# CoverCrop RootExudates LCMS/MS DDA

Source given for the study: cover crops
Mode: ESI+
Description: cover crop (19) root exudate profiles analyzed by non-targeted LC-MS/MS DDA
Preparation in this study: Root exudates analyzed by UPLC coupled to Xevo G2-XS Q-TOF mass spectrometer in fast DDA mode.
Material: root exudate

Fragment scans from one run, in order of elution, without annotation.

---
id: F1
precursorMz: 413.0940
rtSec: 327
mzs: [105.037, 112.110, 112.118, 113.115, 114.092, 138.099, 149.107, 160.075, 162.096, 196.140, 196.170, 209.160, 210.148, 213.198, 247.064, 266.209, 291.075, 297.151, 309.253, 314.143, 314.168, 331.168, 332.132, 355.199, 367.206, 395.241, 396.130, 396.277]
intensities: [17, 100, 75, 14, 37, 13, 12, 14, 16, 15, 17, 13, 14, 13, 11, 14, 18, 14, 13, 12, 12, 13, 18, 16, 12, 26, 13, 17]

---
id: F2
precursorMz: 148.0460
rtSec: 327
mzs: [77.040, 78.046, 78.052, 79.052, 80.049, 91.054, 91.062, 93.069, 103.052, 103.059, 104.044, 104.052, 105.039, 105.054, 105.074, 115.062, 118.067, 119.089, 120.082, 120.089, 120.095, 132.041, 132.049, 133.050, 133.058, 133.067, 146.061, 146.071]
intensities: [100, 8, 12, 7, 12, 72, 27, 16, 13, 19, 9, 17, 8, 7, 10, 11, 16, 11, 44, 26, 7, 13, 29, 10, 9, 10, 18, 7]

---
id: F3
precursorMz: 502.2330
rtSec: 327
mzs: [87.047, 98.098, 103.038, 111.042, 112.113, 156.111, 216.032, 240.865, 254.205, 255.210, 257.158, 258.183, 268.173, 286.141, 316.176, 333.274, 354.155, 368.174, 401.270, 403.190, 420.246, 421.271, 421.769, 425.229, 425.322, 430.284, 484.309, 484.339]
intensities: [86, 39, 56, 58, 79, 49, 41, 44, 48, 40, 40, 46, 37, 44, 50, 51, 38, 60, 44, 40, 75, 39, 44, 44, 46, 59, 100, 44]

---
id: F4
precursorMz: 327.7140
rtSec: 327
mzs: [100.112, 100.117, 110.061, 111.043, 112.115, 113.116, 114.091, 121.106, 126.132, 131.087, 138.129, 148.123, 166.136, 174.088, 182.160, 194.151, 210.158, 215.133, 228.145, 229.111, 245.132, 247.147, 247.176, 265.229, 266.203, 266.216, 283.232, 312.259]
intensities: [70, 17, 13, 21, 21, 15, 100, 24, 12, 12, 47, 57, 11, 11, 21, 13, 11, 14, 15, 14, 18, 15, 11, 17, 16, 45, 15, 13]

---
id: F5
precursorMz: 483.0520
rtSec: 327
mzs: [109.108, 112.110, 112.116, 114.091, 133.106, 152.116, 155.133, 157.075, 177.114, 210.147, 217.039, 217.053, 245.133, 268.226, 283.240, 289.066, 289.075, 313.149, 326.132, 339.185, 350.180, 397.321, 433.652, 465.294, 466.192, 466.225, 466.275, 466.314]
intensities: [29, 27, 31, 100, 25, 20, 29, 30, 25, 34, 25, 47, 28, 22, 32, 34, 56, 23, 21, 22, 26, 21, 26, 26, 25, 26, 19, 19]

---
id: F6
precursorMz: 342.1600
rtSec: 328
mzs: [83.086, 91.060, 100.113, 101.115, 112.110, 112.116, 114.091, 123.079, 176.794, 196.185, 217.105, 217.172, 218.113, 224.173, 247.182, 260.132, 260.152, 260.173, 261.192, 261.203, 301.138, 306.244, 330.176, 342.158]
intensities: [3, 3, 7, 6, 6, 7, 5, 3, 3, 3, 100, 3, 11, 3, 3, 6, 4, 11, 5, 6, 3, 3, 4, 7]

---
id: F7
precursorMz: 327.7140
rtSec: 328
mzs: [83.081, 100.077, 100.113, 112.079, 112.113, 114.092, 123.078, 126.095, 131.116, 141.118, 148.121, 148.131, 166.122, 182.151, 196.168, 197.182, 199.189, 210.152, 213.205, 227.136, 237.101, 238.213, 246.151, 246.179, 247.145, 264.149, 266.208, 309.262]
intensities: [9, 9, 49, 12, 9, 100, 14, 19, 9, 11, 51, 23, 14, 19, 37, 12, 14, 11, 11, 10, 9, 10, 20, 10, 22, 11, 20, 15]

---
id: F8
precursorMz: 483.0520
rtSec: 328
mzs: [89.064, 98.102, 100.115, 110.067, 112.115, 114.091, 114.098, 121.102, 210.148, 217.053, 253.112, 268.215, 283.239, 285.200, 289.066, 289.086, 355.250, 373.215, 384.226, 397.043, 406.328, 408.262, 425.256, 445.251, 465.218, 465.258, 466.253, 466.350]
intensities: [26, 29, 36, 34, 61, 77, 47, 31, 65, 76, 27, 41, 27, 27, 100, 49, 25, 27, 29, 30, 27, 36, 25, 26, 42, 54, 47, 30]

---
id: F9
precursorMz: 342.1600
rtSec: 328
mzs: [91.054, 100.111, 112.118, 114.097, 159.124, 161.141, 175.156, 199.094, 199.150, 207.159, 217.105, 218.110, 242.129, 242.153, 242.165, 243.137, 243.168, 244.134, 260.165, 260.180, 261.134, 261.160, 261.176, 271.156]
intensities: [5, 3, 3, 3, 4, 3, 3, 3, 4, 3, 100, 9, 8, 3, 3, 7, 4, 4, 4, 4, 3, 6, 3, 3]

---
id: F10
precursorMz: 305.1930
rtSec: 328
mzs: [104.053, 106.065, 107.057, 112.113, 121.071, 121.104, 122.060, 135.093, 140.075, 143.090, 146.094, 149.070, 149.078, 150.056, 163.127, 167.084, 176.107, 177.136, 187.154, 199.129, 205.135, 207.150, 223.145, 224.147, 225.152, 249.160, 287.172, 287.229]
intensities: [3, 6, 4, 8, 4, 4, 5, 4, 40, 3, 3, 9, 3, 4, 3, 19, 7, 3, 3, 3, 32, 4, 100, 7, 3, 6, 3, 5]

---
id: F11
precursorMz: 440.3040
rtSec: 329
mzs: [100.112, 112.113, 114.092, 155.140, 182.154, 196.097, 196.174, 209.169, 210.146, 220.182, 227.185, 228.160, 248.081, 265.225, 266.211, 268.717, 272.182, 279.157, 296.251, 296.741, 311.188, 323.243, 341.180, 359.201, 422.269, 422.288, 422.346, 440.304]
intensities: [24, 100, 67, 13, 15, 9, 14, 14, 25, 12, 15, 12, 11, 10, 9, 13, 12, 12, 38, 21, 9, 11, 10, 15, 14, 9, 10, 36]

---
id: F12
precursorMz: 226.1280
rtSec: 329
mzs: [109.100, 142.078, 143.044, 143.088, 144.083, 170.091, 170.101, 171.100, 183.096, 183.105, 184.112, 184.124, 195.101, 196.111, 196.121, 197.063, 197.075, 197.112, 197.121, 210.129, 211.075, 211.107, 211.132, 211.142, 212.082, 212.138, 224.144, 226.126]
intensities: [3, 4, 3, 3, 3, 3, 6, 4, 8, 3, 17, 3, 3, 41, 22, 4, 3, 7, 12, 100, 4, 3, 47, 13, 3, 7, 5, 3]

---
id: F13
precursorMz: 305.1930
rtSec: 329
mzs: [107.078, 107.096, 109.102, 120.079, 121.077, 123.056, 134.097, 135.081, 135.100, 140.072, 147.078, 149.073, 164.113, 167.081, 205.136, 207.161, 223.115, 223.145, 224.148, 224.163, 225.161, 245.122, 249.164, 263.104, 264.134, 287.181, 287.220, 288.186]
intensities: [7, 5, 8, 7, 6, 8, 12, 6, 5, 30, 7, 18, 9, 22, 24, 7, 6, 100, 20, 5, 6, 9, 7, 6, 5, 5, 7, 6]

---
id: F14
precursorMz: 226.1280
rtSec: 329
mzs: [69.073, 81.070, 83.087, 141.068, 158.105, 165.076, 166.076, 169.098, 170.091, 171.108, 171.120, 173.074, 184.097, 184.116, 196.114, 197.113, 197.124, 198.107, 198.124, 198.134, 210.127, 210.139, 211.129, 211.139, 212.122, 212.136, 212.151, 224.145]
intensities: [4, 8, 4, 4, 10, 6, 4, 9, 4, 6, 4, 6, 5, 9, 91, 8, 7, 4, 6, 7, 100, 20, 22, 53, 5, 9, 5, 5]

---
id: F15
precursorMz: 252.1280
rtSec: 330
mzs: [55.054, 55.060, 79.055, 94.075, 95.091, 106.067, 107.082, 107.091, 111.047, 112.081, 121.071, 125.061, 130.072, 142.097, 144.079, 144.088, 171.087, 171.095, 174.026, 179.092, 209.116, 209.125, 210.111, 222.131, 224.069, 236.143, 236.160, 237.157]
intensities: [24, 19, 28, 21, 39, 23, 20, 38, 23, 20, 28, 45, 18, 25, 53, 68, 23, 46, 19, 19, 22, 28, 25, 20, 27, 24, 22, 100]

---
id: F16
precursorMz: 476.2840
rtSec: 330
mzs: [110.108, 112.112, 112.119, 114.093, 185.013, 192.174, 207.065, 209.181, 211.091, 227.175, 243.146, 264.156, 265.115, 275.157, 282.261, 314.171, 346.185, 364.222, 394.229, 404.266, 414.282, 419.179, 441.281, 458.246, 458.295, 459.221, 459.244, 459.273]
intensities: [36, 100, 40, 66, 39, 41, 58, 33, 44, 59, 43, 35, 41, 35, 55, 37, 43, 37, 86, 40, 42, 43, 38, 38, 50, 38, 38, 42]

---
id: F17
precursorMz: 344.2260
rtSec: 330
mzs: [83.083, 112.112, 113.062, 121.038, 134.095, 139.120, 150.131, 174.101, 181.098, 182.123, 225.131, 230.188, 244.167, 245.133, 246.107, 246.122, 262.142, 262.176, 262.190, 263.180, 263.216, 264.198, 281.219, 281.244, 304.169, 309.178, 326.246, 344.224]
intensities: [26, 42, 81, 12, 16, 12, 28, 17, 18, 17, 17, 26, 17, 13, 15, 14, 13, 87, 56, 100, 20, 16, 13, 17, 17, 14, 13, 41]

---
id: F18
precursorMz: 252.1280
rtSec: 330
mzs: [81.070, 91.056, 91.065, 96.087, 105.067, 107.050, 109.067, 111.082, 119.088, 124.077, 125.058, 143.076, 144.084, 152.105, 160.081, 160.119, 161.137, 171.090, 171.100, 194.126, 196.136, 209.126, 222.095, 222.122, 222.137, 223.132, 224.145, 236.151]
intensities: [21, 22, 47, 28, 34, 22, 64, 29, 24, 30, 50, 30, 100, 21, 23, 26, 58, 97, 43, 26, 24, 24, 21, 28, 22, 23, 20, 40]

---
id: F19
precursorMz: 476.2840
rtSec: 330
mzs: [112.112, 113.112, 114.089, 115.061, 149.024, 222.144, 248.249, 252.111, 263.178, 268.207, 269.123, 333.259, 347.168, 356.079, 360.150, 376.153, 376.214, 377.221, 389.171, 395.168, 400.271, 405.242, 430.288, 431.245, 458.251, 459.253, 459.289, 459.342]
intensities: [100, 12, 21, 15, 13, 14, 13, 16, 20, 15, 23, 14, 13, 13, 14, 14, 22, 20, 17, 21, 13, 18, 14, 20, 18, 28, 21, 16]

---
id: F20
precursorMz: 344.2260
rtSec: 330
mzs: [88.043, 95.090, 112.112, 112.119, 113.060, 114.093, 119.086, 123.078, 138.061, 157.044, 163.089, 168.138, 183.112, 202.125, 207.101, 230.196, 245.135, 262.142, 262.180, 263.178, 263.187, 279.162, 281.226, 285.102, 295.154, 299.236, 303.173, 344.226]
intensities: [11, 7, 41, 9, 20, 22, 13, 7, 8, 11, 13, 11, 14, 12, 7, 8, 9, 21, 100, 52, 15, 9, 17, 8, 9, 9, 13, 26]

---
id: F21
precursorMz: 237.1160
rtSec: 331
mzs: [95.085, 95.090, 105.067, 107.085, 107.094, 119.089, 121.072, 132.092, 145.097, 148.082, 155.035, 159.123, 165.072, 177.088, 182.104, 190.169, 191.145, 194.091, 195.109, 196.113, 196.125, 208.112, 209.118, 209.132, 210.134, 221.115, 222.129, 223.135]
intensities: [4, 4, 4, 7, 4, 4, 4, 5, 4, 5, 4, 5, 7, 5, 6, 5, 5, 8, 5, 6, 6, 32, 6, 8, 8, 9, 100, 44]

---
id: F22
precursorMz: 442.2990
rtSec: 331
mzs: [110.058, 112.112, 114.091, 115.088, 137.101, 166.125, 170.152, 184.171, 185.173, 198.149, 201.191, 201.203, 209.166, 213.092, 223.146, 227.085, 227.174, 228.159, 228.172, 229.159, 245.185, 276.737, 296.275, 297.255, 298.260, 314.280, 424.249, 424.306]
intensities: [3, 22, 66, 4, 4, 5, 20, 67, 7, 52, 10, 14, 4, 4, 7, 4, 7, 79, 16, 11, 14, 5, 6, 100, 14, 5, 4, 5]

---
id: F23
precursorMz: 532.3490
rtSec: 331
mzs: [89.062, 100.112, 103.075, 112.114, 114.092, 114.101, 133.088, 147.101, 172.130, 177.112, 191.135, 207.065, 210.149, 211.156, 229.123, 253.174, 284.211, 339.174, 363.686, 386.121, 403.244, 422.220, 433.312, 441.295, 455.294, 478.314, 489.226, 510.762]
intensities: [32, 11, 19, 45, 30, 28, 100, 10, 11, 16, 11, 13, 10, 12, 11, 14, 11, 10, 11, 10, 11, 13, 13, 18, 13, 14, 12, 16]

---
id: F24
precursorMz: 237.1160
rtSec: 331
mzs: [67.054, 91.054, 96.086, 97.074, 105.069, 107.089, 117.081, 119.088, 123.082, 132.079, 135.094, 137.062, 144.099, 147.082, 149.098, 162.133, 173.141, 180.091, 191.073, 191.145, 191.154, 194.099, 195.117, 206.109, 208.117, 209.087, 222.129, 223.138]
intensities: [7, 7, 9, 7, 7, 7, 10, 7, 5, 5, 7, 5, 7, 15, 11, 5, 5, 6, 7, 19, 13, 6, 6, 5, 69, 5, 100, 36]

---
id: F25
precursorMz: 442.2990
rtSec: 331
mzs: [112.110, 112.119, 114.092, 149.023, 170.155, 184.170, 185.176, 198.150, 199.152, 201.197, 209.167, 223.142, 226.192, 228.161, 229.166, 245.188, 296.269, 296.286, 297.254, 298.256, 314.273, 339.230, 360.187, 361.219, 424.231, 424.313, 424.329, 425.227]
intensities: [14, 6, 48, 3, 11, 61, 13, 27, 5, 10, 6, 3, 4, 73, 5, 15, 5, 3, 100, 10, 3, 3, 4, 3, 4, 7, 5, 4]

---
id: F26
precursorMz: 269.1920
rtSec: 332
mzs: [79.055, 79.061, 81.070, 83.088, 93.071, 97.103, 98.097, 100.113, 105.033, 105.075, 107.085, 108.090, 109.101, 124.112, 125.097, 125.106, 125.116, 135.078, 135.088, 142.122, 152.107, 153.090, 153.112, 188.105, 224.203]
intensities: [15, 4, 3, 17, 3, 7, 5, 25, 4, 2, 21, 3, 2, 97, 19, 6, 3, 4, 3, 7, 100, 3, 7, 2, 3]

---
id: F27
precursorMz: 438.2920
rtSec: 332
mzs: [99.011, 110.063, 112.112, 114.094, 125.097, 142.124, 149.023, 149.031, 154.123, 155.105, 155.117, 157.050, 157.062, 166.128, 184.133, 189.058, 207.064, 207.075, 210.153, 214.146, 236.203, 244.161, 247.107, 265.109, 266.216, 314.239, 356.192, 421.231]
intensities: [12, 5, 100, 12, 18, 10, 35, 13, 4, 16, 8, 22, 5, 5, 14, 26, 22, 6, 5, 6, 4, 5, 4, 9, 4, 5, 5, 6]

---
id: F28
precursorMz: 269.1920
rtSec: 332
mzs: [79.049, 79.054, 82.063, 83.085, 83.090, 97.102, 98.098, 100.114, 105.072, 107.087, 124.112, 125.097, 126.103, 135.081, 142.123, 152.107, 153.090, 153.112, 188.107]
intensities: [3, 9, 2, 8, 7, 8, 3, 28, 2, 22, 82, 15, 2, 6, 5, 100, 3, 6, 4]

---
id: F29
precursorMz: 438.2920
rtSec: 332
mzs: [99.009, 99.019, 112.112, 113.115, 114.094, 123.080, 125.095, 125.105, 137.098, 149.024, 155.107, 157.052, 166.127, 170.128, 184.133, 189.056, 189.066, 207.066, 207.077, 223.133, 244.151, 265.107, 266.216, 315.247, 326.231, 379.213, 421.223, 421.269]
intensities: [16, 6, 100, 5, 5, 5, 18, 9, 6, 43, 12, 16, 6, 4, 15, 12, 6, 32, 7, 4, 7, 11, 6, 5, 5, 5, 6, 4]

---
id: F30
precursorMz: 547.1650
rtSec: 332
mzs: [112.114, 124.078, 133.089, 190.130, 200.127, 203.063, 265.181, 266.227, 297.926, 301.148, 323.154, 324.765, 417.203, 436.343, 457.145, 465.360, 479.373, 487.164, 517.172, 517.188, 524.769, 530.381]
intensities: [90, 44, 64, 54, 47, 44, 47, 66, 97, 47, 44, 50, 46, 55, 43, 47, 58, 62, 59, 100, 49, 44]
